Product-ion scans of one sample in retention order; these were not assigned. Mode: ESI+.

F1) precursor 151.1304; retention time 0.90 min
- large (above 20% of base peak): 134.0973; 135.1037; 136.1068; 151.1283
- medium (5-20%): 88.0145; 94.0598; 109.0742; 110.0094; 110.9792; 120.0806; 120.1043; 127.0011; 127.9494; 128.0327; 132.0007; 145.8800; 148.1095
- small (below 5%): 122.0995

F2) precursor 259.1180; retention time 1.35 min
- large (above 20% of base peak): 257.2512; 259.1143
- medium (5-20%): 100.0746; 125.1018; 132.9636; 146.1252; 146.9998; 148.0562; 170.0130; 172.0071; 215.0737; 220.0903; 223.2043; 231.1077; 238.9424; 247.0985; 256.2605; 257.0835

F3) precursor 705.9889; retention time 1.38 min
- large (above 20% of base peak): 602.0221; 622.0231; 644.0089; 645.0105
- medium (5-20%): 374.9698; 429.0763; 474.0037; 500.5222; 504.4882; 511.4991; 537.7903; 538.0072; 576.9604; 603.0072; 625.0424; 635.7957; 641.5040; 644.8958

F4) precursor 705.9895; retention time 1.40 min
- large (above 20% of base peak): 644.0110; 645.0117
- medium (5-20%): 203.0267; 221.0214; 260.9331; 378.0863; 389.4036; 404.4781; 430.9211; 456.0015; 473.9387; 498.0231; 498.4584; 534.3437; 556.9356; 570.0023; 603.0289; 644.1835

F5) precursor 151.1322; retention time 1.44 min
- large (above 20% of base peak): 106.0648; 120.0819; 134.0963; 135.1047; 136.1070; 151.1296
- medium (5-20%): 110.0052; 115.0506; 124.0756; 133.0898; 133.9983; 137.1194; 147.9642

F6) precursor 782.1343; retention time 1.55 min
- large (above 20% of base peak): 144.0797; 161.1062; 622.0258
- medium (5-20%): 145.0832; 162.1109; 349.0696; 366.1395; 402.0162; 517.8109; 582.9850; 623.0281; 707.8902
- small (below 5%): 143.0740; 163.1557; 407.8752; 471.0489; 540.0021; 650.7260

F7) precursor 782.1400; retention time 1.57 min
- large (above 20% of base peak): 144.0804; 161.1075; 622.0296
- medium (5-20%): 144.1353; 145.0841; 161.0338; 162.1087; 298.1138; 366.1433; 559.0087; 566.5342; 602.8774; 622.3287; 623.0334; 644.0021; 722.9759
- small (below 5%): 501.9703; 624.0726

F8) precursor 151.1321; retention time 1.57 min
- large (above 20% of base peak): 135.1037
- medium (5-20%): 90.9817; 107.0735; 109.0762; 110.0031; 110.9745; 117.0767; 120.0825; 121.0900; 122.0137; 132.0019; 133.0485; 134.0957; 136.1080; 151.1292
- small (below 5%): 104.0027; 126.0184

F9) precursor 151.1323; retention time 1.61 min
- large (above 20% of base peak): 134.0965; 135.1034; 151.1298
- medium (5-20%): 107.0241; 110.9780; 112.9884; 118.0694; 119.0641; 120.0215; 120.0817; 122.0599; 132.0084; 132.0770; 136.1080; 137.1136; 144.9968; 146.9974; 149.0071

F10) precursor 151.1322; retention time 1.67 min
- large (above 20% of base peak): 134.0979; 135.1043; 136.1082
- medium (5-20%): 106.0648; 107.0715; 112.0077; 116.9325; 120.0803; 120.1131; 121.0308; 122.0643; 122.1026; 128.0214; 132.0040; 134.9723; 138.0953; 151.1325
- small (below 5%): 109.0846

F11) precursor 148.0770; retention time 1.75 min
- large (above 20% of base peak): 120.0835; 134.0961; 135.1044
- medium (5-20%): 97.9873; 106.0024; 108.0291; 116.0196; 121.0856; 128.9565; 132.0084; 143.0384; 148.0732

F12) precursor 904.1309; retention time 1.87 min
- large (above 20% of base peak): 283.1044; 644.0114
- medium (5-20%): 283.2751; 284.1087; 284.9825; 336.1370; 377.0037; 412.0865; 478.0291; 481.9926; 483.4311; 508.5241; 517.0145; 526.4743; 622.0263; 645.0160; 645.0812; 753.5266

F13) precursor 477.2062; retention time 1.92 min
- large (above 20% of base peak): 281.0800; 283.1055; 289.1071; 299.0903; 317.0999; 477.2003
- medium (5-20%): 205.0508; 230.0531; 235.0741; 253.0855; 271.0977; 280.0785; 282.0819; 284.1085; 300.0881; 318.1009; 388.6539; 424.0045

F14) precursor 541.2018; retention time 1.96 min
- large (above 20% of base peak): 283.1049; 317.0792; 335.0911; 345.0740; 363.0853
- medium (5-20%): 284.1077; 299.0688
- small (below 5%): 336.0914; 346.0765; 346.1588

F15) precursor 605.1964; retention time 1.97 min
- large (above 20% of base peak): 261.1235; 280.0942; 299.0679; 317.0786; 335.0931; 345.0750; 363.0905; 410.1541; 410.6529; 559.1758
- medium (5-20%): 211.0648; 234.0550; 303.0774; 337.1083; 347.0779; 349.0588; 364.0873; 407.1174

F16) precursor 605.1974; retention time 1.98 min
- large (above 20% of base peak): 280.0962; 299.0718; 317.0793; 335.0919; 345.0728; 346.0780; 363.0881
- medium (5-20%): 155.0780; 261.1219; 281.0948; 300.0721; 318.0823; 319.0858; 336.0873; 410.1530; 410.6568; 559.1803; 560.1843

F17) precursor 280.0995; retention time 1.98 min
- large (above 20% of base peak): 154.0672; 219.1092; 234.1040; 280.0959
- medium (5-20%): 136.0734; 141.9809; 162.0281; 167.0427; 182.0715; 189.1040; 217.1245; 233.1267; 235.0731; 241.1102; 243.1200; 247.1301; 250.0546; 253.0817

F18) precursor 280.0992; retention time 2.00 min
- large (above 20% of base peak): 107.0492; 219.1116; 280.0981
- medium (5-20%): 113.0697; 136.0759; 152.0029; 154.0729; 180.9775; 183.0126; 211.0328; 217.1245; 223.0060; 229.0462; 236.9503; 237.1199; 239.0565; 249.1196; 261.1210

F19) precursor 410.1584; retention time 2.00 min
- large (above 20% of base peak): 280.0969; 317.0775; 335.0896
- medium (5-20%): 107.0531; 109.0514; 148.0515; 153.0155; 155.0796; 206.1182; 211.0372; 243.1169; 261.1200; 281.0970; 282.0940; 299.0722; 317.9883; 329.0871; 336.1012

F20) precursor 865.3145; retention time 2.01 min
- large (above 20% of base peak): 299.0712; 317.0835; 335.0923; 345.0745; 346.0792; 363.0853; 559.1890; 605.1902; 606.1964
- medium (5-20%): 300.0747; 318.0925; 323.0656; 343.0592; 347.0576; 364.0957; 381.0916; 605.2894; 607.1960

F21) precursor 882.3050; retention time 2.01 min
- large (above 20% of base peak): 333.0473; 335.0605; 361.0461; 362.0579; 380.0757; 575.1561; 576.1588; 577.1614; 622.1849
- medium (5-20%): 299.0672; 315.0366; 316.0438; 317.0681; 360.0580; 363.0602; 573.1623; 621.1555; 623.1863

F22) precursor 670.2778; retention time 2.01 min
- large (above 20% of base peak): 280.0959; 410.1559; 410.6566
- medium (5-20%): 170.0034; 199.1409; 261.1265; 282.0961; 348.0408; 361.0359; 411.1553; 411.6585; 413.1667; 477.1985; 540.2131; 540.7198; 622.0293
- small (below 5%): 407.6948; 495.1973

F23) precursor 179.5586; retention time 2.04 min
- large (above 20% of base peak): 107.0478; 109.0770; 146.0538; 150.0146; 159.0435; 168.0478; 177.0549
- medium (5-20%): 125.0285; 126.0498; 136.0450; 137.0475; 148.0588; 154.0605; 163.0186; 163.0542; 165.0219; 167.0329; 170.0423

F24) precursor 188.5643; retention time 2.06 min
- large (above 20% of base peak): 107.0472; 137.0445; 145.9287; 146.0515; 150.0388; 159.0435; 163.9422; 168.0496; 177.0539
- medium (5-20%): 128.0394; 129.8949; 134.0974; 139.0089; 141.0271; 163.0032; 165.0039; 168.1349; 168.9850

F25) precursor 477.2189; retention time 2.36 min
- large (above 20% of base peak): 249.1200; 251.0816; 252.0846
- medium (5-20%): 250.1312; 253.0807; 269.0874; 441.5370
- small (below 5%): 182.1438; 205.0166; 250.1047; 251.1363; 254.0829; 267.0509; 296.0470; 303.0667; 307.1234; 375.1548; 397.4484

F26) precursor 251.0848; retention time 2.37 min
- large (above 20% of base peak): 110.0386; 119.0010; 135.0254; 136.9889; 162.9371; 162.9727; 175.9710; 191.0959; 192.9353; 203.1240; 205.1020; 208.1142; 209.9413; 213.0526; 227.2813; 232.1041; 240.0542; 249.1181

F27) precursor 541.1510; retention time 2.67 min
- large (above 20% of base peak): 267.0423; 268.0511; 285.0571; 303.0692; 313.0508; 331.0643; 495.1367; 496.1387; 497.1470
- medium (5-20%): 225.0009; 255.0686; 257.0833; 269.0529; 286.0571; 289.0622; 304.0699; 313.0030; 421.0386

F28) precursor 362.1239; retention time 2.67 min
- large (above 20% of base peak): 181.0963; 229.1003; 237.0532; 257.0779; 303.0683
- medium (5-20%): 125.0703; 181.0643; 182.0997; 187.0488; 209.0718; 248.0724; 248.1917; 255.0622; 258.0742; 266.0840; 273.0689; 285.0556; 304.0706

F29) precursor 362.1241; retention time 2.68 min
- large (above 20% of base peak): 153.1040; 181.0966; 237.0565; 248.0723; 257.0778; 267.0480; 285.0578; 303.0659
- medium (5-20%): 125.0730; 155.9788; 209.0792; 211.0936; 254.0005; 255.0641; 258.0793; 266.0858; 291.0702; 323.0760

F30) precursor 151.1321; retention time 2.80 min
- large (above 20% of base peak): 134.0951; 135.1041
- medium (5-20%): 107.0714; 110.9738; 113.0104; 120.0794; 121.0768; 122.0937; 123.0049; 132.0011; 136.1080; 148.8928; 151.1305
- small (below 5%): 107.0941; 122.0269; 125.0462; 134.9398

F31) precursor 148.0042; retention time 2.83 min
- large (above 20% of base peak): 124.0136; 134.0954; 135.1029
- medium (5-20%): 91.0500; 104.8997; 105.9684; 106.0094; 110.9759; 120.0855; 122.0577; 130.0084; 135.1387; 135.1557; 138.0204; 144.0995

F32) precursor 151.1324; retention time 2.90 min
- large (above 20% of base peak): 134.0966; 135.1039; 151.1304
- medium (5-20%): 94.0637; 116.9282; 119.0706; 120.0782; 121.0637; 123.0889; 132.0084; 133.0279; 136.1072; 138.0369; 141.9527; 148.1175

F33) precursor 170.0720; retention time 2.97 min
- large (above 20% of base peak): 92.9744; 97.0636; 111.0808; 114.0155; 115.0534; 124.0070; 124.9373; 125.0352; 126.0766; 129.0390; 131.9993; 138.0499; 142.0632; 147.0531; 156.0783; 161.0653; 165.0051; 168.0674

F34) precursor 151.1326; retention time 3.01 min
- large (above 20% of base peak): 134.0968; 135.1035; 151.1290
- medium (5-20%): 93.0665; 108.0850; 110.0178; 110.9716; 112.0040; 120.0778; 121.0860; 132.0063; 133.9224; 134.0514; 136.1100
- small (below 5%): 125.0663; 136.0218

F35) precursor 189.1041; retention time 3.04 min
- large (above 20% of base peak): 150.0382; 159.0426; 168.0498; 177.0546
- medium (5-20%): 91.0539; 103.0551; 104.0068; 109.0784; 119.0346; 128.0482; 130.9655; 137.0484; 139.0465; 145.9883; 149.9609; 167.0417; 172.0351; 185.0184

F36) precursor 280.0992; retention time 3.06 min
- large (above 20% of base peak): 237.1013; 261.1229; 265.0974; 280.0968
- medium (5-20%): 114.0551; 127.0505; 128.0417; 136.0805; 137.0475; 161.0300; 189.0164; 199.0622; 209.1075; 217.1068; 233.1263; 238.1016; 266.0942; 269.0549

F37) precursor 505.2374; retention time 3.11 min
- large (above 20% of base peak): 267.1003; 285.1117; 295.0969; 303.1226; 313.1065; 331.1166; 505.2339
- medium (5-20%): 193.1319; 207.0955; 249.0919; 268.0989; 280.0453; 296.1051; 297.1254; 314.1086; 332.1239; 335.1162; 489.2551

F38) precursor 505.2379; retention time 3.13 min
- large (above 20% of base peak): 267.0995; 285.1121; 295.0963; 313.1050; 331.1167; 505.2334
- medium (5-20%): 249.0930; 279.1166; 286.1140; 296.0975; 303.1231; 314.1075; 315.1053; 332.1198
- small (below 5%): 107.0509; 268.1079; 277.0832; 490.2609

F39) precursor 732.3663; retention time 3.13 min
- large (above 20% of base peak): 312.0852; 329.0762; 330.0951; 348.1072; 493.2094; 521.2031; 522.2159; 540.2330
- medium (5-20%): 267.0786; 285.0653; 285.0889; 311.0664; 475.1932; 494.2149; 519.2153; 523.2189; 538.2062; 541.2310

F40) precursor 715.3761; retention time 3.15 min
- large (above 20% of base peak): 295.0944; 313.1074; 314.1122; 331.1166; 332.1237; 505.2321; 506.2396; 523.2433; 524.2460
- medium (5-20%): 285.1073; 296.1009; 416.1689; 417.9898; 420.1001; 479.1873; 505.3276; 525.0460; 525.2488

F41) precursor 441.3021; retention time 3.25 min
- large (above 20% of base peak): 233.1243
- medium (5-20%): 234.1318; 251.1359
- small (below 5%): 162.9703; 189.0492; 193.1318; 218.9523; 230.0954; 231.1018; 232.0467; 233.1910; 235.1096; 249.0986; 295.0241; 302.0906; 344.1863; 375.1357; 415.2964

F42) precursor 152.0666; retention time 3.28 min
- large (above 20% of base peak): 135.1023; 150.1273
- medium (5-20%): 97.9636; 110.0074; 110.9780; 112.0014; 119.0706; 120.0845; 121.0900; 128.0204; 134.0940; 136.1062; 146.0099; 148.0054; 150.0129
- small (below 5%): 90.9760; 135.0093

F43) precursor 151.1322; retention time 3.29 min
- large (above 20% of base peak): 120.0812; 134.0958; 135.1035
- medium (5-20%): 93.0684; 107.0694; 115.0549; 121.0823; 122.0643; 128.0230; 128.9825; 132.0051; 132.0770; 133.0621; 136.1069; 137.1055; 148.1100; 149.1211; 151.1305

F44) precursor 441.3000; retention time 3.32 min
- large (above 20% of base peak): 233.1255; 234.1264; 251.1337
- medium (5-20%): 130.9997; 133.1037; 158.0037; 187.1223; 205.0167; 210.9433; 211.1515; 221.0452; 252.1327; 296.1122; 321.0154; 361.8719; 403.2065; 417.0585; 419.0360

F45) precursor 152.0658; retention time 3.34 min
- large (above 20% of base peak): 134.0981; 135.1037; 136.1092; 150.1275
- medium (5-20%): 71.0466; 90.9116; 103.0572; 106.0649; 107.0839; 118.0630; 120.0770; 121.0792; 128.0170; 132.0017; 137.0683; 138.0674; 149.1287; 152.0692

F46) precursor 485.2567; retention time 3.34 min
- large (above 20% of base peak): 211.1439; 273.1176; 465.2415; 483.2544; 485.2501
- medium (5-20%): 162.0287; 193.1384; 233.1251; 247.1183; 255.1092; 275.1142; 293.1237; 303.1383; 352.1622; 437.2439; 445.2380; 463.2489; 466.2467

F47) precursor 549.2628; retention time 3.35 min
- large (above 20% of base peak): 211.1454; 248.1274; 249.0892; 285.1103; 295.0949; 303.1218; 313.1046; 314.1065; 331.1172; 338.1956; 338.6954; 344.1908; 344.6919; 346.1880; 441.2558; 483.2563; 505.2340; 523.2445

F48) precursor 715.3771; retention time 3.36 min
- large (above 20% of base peak): 295.0967; 313.1074; 331.1173; 505.2330; 523.2429
- medium (5-20%): 267.1004; 285.1113; 296.0996; 314.1093; 332.1227; 506.2351; 524.2471
- small (below 5%): 249.0915; 315.1090; 477.2353; 507.2329

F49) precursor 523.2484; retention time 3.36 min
- large (above 20% of base peak): 249.0906; 285.0861; 311.0681; 312.0792; 313.1066; 315.1120; 329.0779; 331.1106; 333.0844; 475.2001; 493.2115; 494.2101; 497.1945; 505.2293; 521.2006
- medium (5-20%): 208.9979; 267.0783; 281.0561

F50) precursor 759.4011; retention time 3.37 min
- large (above 20% of base peak): 267.1053; 285.1109; 303.1183; 311.1270; 357.1327; 375.1424; 549.2615; 550.2629; 567.2708; 568.2734
- medium (5-20%): 317.0698; 358.1338; 377.1546; 446.0780; 485.6655; 549.3196; 565.2213; 569.2769

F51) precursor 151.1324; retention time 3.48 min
- large (above 20% of base peak): 134.0964; 135.1037; 151.1306
- medium (5-20%): 104.0474; 108.0832; 119.0801; 120.0804; 121.0856; 132.0025; 136.1068
- small (below 5%): 93.0530; 105.0343; 112.9893; 116.9282; 128.9802; 133.9292

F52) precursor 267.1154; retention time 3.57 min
- large (above 20% of base peak): 105.0669; 105.9419; 112.9914; 125.0619; 128.9915; 137.0985; 153.1237; 158.9206; 193.1263; 200.9451; 205.0537; 223.0469; 224.0943; 231.1411; 231.8830; 242.0288; 247.9660; 265.1085

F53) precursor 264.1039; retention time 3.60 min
- large (above 20% of base peak): 264.1011
- medium (5-20%): 97.0145; 120.0805; 136.0101; 138.0556; 155.0605; 160.0514; 160.9870; 169.0067; 174.9851; 181.0550; 184.0532; 199.0644; 229.0942; 245.1281; 250.1016; 262.0968
- small (below 5%): 142.0390

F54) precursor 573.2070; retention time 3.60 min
- large (above 20% of base peak): 283.0723; 301.0845; 319.0946; 329.0800; 347.0913
- medium (5-20%): 228.0622; 246.0736; 267.1095; 275.9472; 281.0152; 286.0956; 302.0826; 330.0839; 333.0725; 348.0959; 397.9962; 453.0401; 571.1927

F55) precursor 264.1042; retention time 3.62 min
- large (above 20% of base peak): 109.0285; 115.0335; 133.0302; 139.0136; 143.0693; 144.0780; 160.0515; 169.0031; 193.0419; 199.0565; 209.0427; 218.0725; 223.0164; 235.9372; 241.1224; 244.0516; 245.1215; 262.0971

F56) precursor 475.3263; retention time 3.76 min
- large (above 20% of base peak): 319.1023; 452.5412; 475.3196
- medium (5-20%): 157.0070; 178.0310; 182.0740; 230.8900; 235.0485; 267.1086; 284.0693; 286.0013; 301.0920; 303.1222; 329.0811; 331.0516; 333.1225; 413.1414; 453.0506

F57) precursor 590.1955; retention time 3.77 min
- large (above 20% of base peak): 299.0462; 301.0893; 317.0579; 318.0619; 345.0498; 364.0776; 543.1685
- medium (5-20%): 264.0976; 283.0752; 300.0498; 301.0658; 319.0981; 345.1001; 346.0610; 347.0746; 544.1758; 545.1685; 590.1952

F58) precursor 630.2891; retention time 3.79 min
- large (above 20% of base peak): 264.1017; 386.1620; 386.6641
- medium (5-20%): 245.1286; 265.1058; 387.1648; 389.1681; 551.2223; 552.2260
- small (below 5%): 266.0973; 283.0704; 301.0860; 367.0681; 385.0805; 403.0910; 508.2191

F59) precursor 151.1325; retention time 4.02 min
- large (above 20% of base peak): 134.0953; 135.1041; 151.1300
- medium (5-20%): 94.0617; 105.0384; 107.0715; 110.0053; 116.9303; 117.0595; 118.0677; 120.0818; 122.0951; 132.0038; 132.0816; 133.0876; 136.1050; 148.1142
- small (below 5%): 109.0825

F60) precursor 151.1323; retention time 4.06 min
- large (above 20% of base peak): 134.0968; 135.1051; 136.1074
- medium (5-20%): 91.0596; 92.0479; 92.9014; 107.0777; 110.0045; 110.9717; 118.0607; 118.9555; 120.0809; 132.0040; 132.0725; 148.1144; 148.9803; 151.1307
- small (below 5%): 105.0527

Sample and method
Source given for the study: mixed oral bacterial isolates
Mass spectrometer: maXis
This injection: material: biofilm extract; medium: SHI medium with sucrose
Data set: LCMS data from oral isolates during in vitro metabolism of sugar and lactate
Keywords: oral bacteria
